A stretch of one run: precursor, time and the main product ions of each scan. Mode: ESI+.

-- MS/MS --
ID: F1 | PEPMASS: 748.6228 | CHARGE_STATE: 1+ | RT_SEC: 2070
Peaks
357.052=8.9
414.901=11.3
431.065=11.0
490.311=12.0
601.916=7.5
607.444=48.5
667.704=6.2
681.982=18.0
683.044=6.0
706.430=6.0
714.525=17.8
728.612=11.9
729.978=100.0
730.758=20.4

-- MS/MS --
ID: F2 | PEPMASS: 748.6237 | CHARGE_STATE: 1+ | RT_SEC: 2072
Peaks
364.215=12.7
383.127=13.4
432.041=13.8
489.040=13.1
504.958=11.6
607.314=65.1
624.333=12.1
644.161=20.0
682.017=30.1
682.708=12.4
699.774=24.5
714.187=13.1
730.282=100.0
730.862=39.6

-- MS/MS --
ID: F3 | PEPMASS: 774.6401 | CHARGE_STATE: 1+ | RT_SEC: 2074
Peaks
246.878=6.2
322.048=5.6
340.862=6.9
368.951=8.3
449.294=4.6
510.206=5.1
526.214=5.5
611.374=4.6
615.504=14.8
633.316=100.0
708.816=14.8
713.667=3.4
755.721=6.1
756.778=16.7

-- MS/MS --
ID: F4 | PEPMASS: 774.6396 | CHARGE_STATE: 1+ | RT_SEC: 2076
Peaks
370.803=6.7
372.208=4.9
471.177=10.1
518.296=5.1
593.830=10.9
612.528=6.0
621.001=12.3
633.394=100.0
666.697=6.0
696.467=6.0
731.118=5.4
737.793=6.5
744.283=6.5
756.666=21.8

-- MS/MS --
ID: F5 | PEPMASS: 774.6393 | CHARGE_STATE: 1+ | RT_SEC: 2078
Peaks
446.122=5.7
494.460=8.4
528.054=7.0
614.998=14.2
618.417=3.9
633.150=100.0
633.811=23.1
656.833=4.9
659.277=7.6
666.423=20.8
730.703=5.8
731.379=6.5
742.386=10.4
765.250=4.9

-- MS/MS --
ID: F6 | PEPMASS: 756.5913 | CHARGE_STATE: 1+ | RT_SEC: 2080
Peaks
294.267=13.9
322.366=3.5
337.235=8.4
364.109=18.3
365.167=20.5
390.254=4.7
392.091=100.0
393.170=8.6
418.187=8.9
420.165=49.6
738.277=16.3

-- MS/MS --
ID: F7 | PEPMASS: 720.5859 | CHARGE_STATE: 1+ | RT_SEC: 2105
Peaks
572.370=3.1
578.921=23.4
579.486=55.5
657.163=4.5
702.523=100.0

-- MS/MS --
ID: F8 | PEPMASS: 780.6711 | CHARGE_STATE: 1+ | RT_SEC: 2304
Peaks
250.142=40.7
252.206=5.5
264.120=100.0
264.828=4.0
368.415=3.2
588.436=3.3
600.209=84.4
602.498=26.3
618.376=46.5
657.692=3.2
716.240=4.7
737.285=37.8
763.094=4.1

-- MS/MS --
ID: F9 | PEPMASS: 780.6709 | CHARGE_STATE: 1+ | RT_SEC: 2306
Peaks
250.042=41.6
264.197=100.0
354.350=5.6
600.230=61.2
602.445=26.5
618.381=35.0
645.165=3.3
668.616=3.9
682.173=4.5
732.518=6.3
736.855=18.6
737.432=25.4
743.994=3.8
762.642=3.8

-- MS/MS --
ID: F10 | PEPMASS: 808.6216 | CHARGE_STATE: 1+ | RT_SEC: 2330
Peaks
350.237=8.4
361.175=10.3
420.206=3.1
448.173=100.0
790.393=10.3

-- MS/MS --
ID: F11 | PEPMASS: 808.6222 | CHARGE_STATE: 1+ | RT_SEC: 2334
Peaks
350.280=11.4
361.079=11.4
448.163=100.0
790.273=9.3

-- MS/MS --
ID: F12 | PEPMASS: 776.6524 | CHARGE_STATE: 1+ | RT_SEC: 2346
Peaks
461.204=12.1
507.298=13.8
591.318=26.3
658.744=21.3
659.558=10.1
691.455=14.2
712.968=13.3
716.782=16.2
728.038=12.5
734.994=21.9
739.358=12.4
756.776=12.6
757.532=14.8
758.389=100.0

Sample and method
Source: Homo sapiens
Preparation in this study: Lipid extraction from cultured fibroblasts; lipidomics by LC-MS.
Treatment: human cytomegalovirus infection
Material: fibroblast cells
Genotype: PEX3 knockdown
Data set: MetaboLights MTBLS652 - GNPS Infection-Induced Peroxisome Biogenesis Is a Metabolic Strategy for Herpesvirus Replication
MassIVE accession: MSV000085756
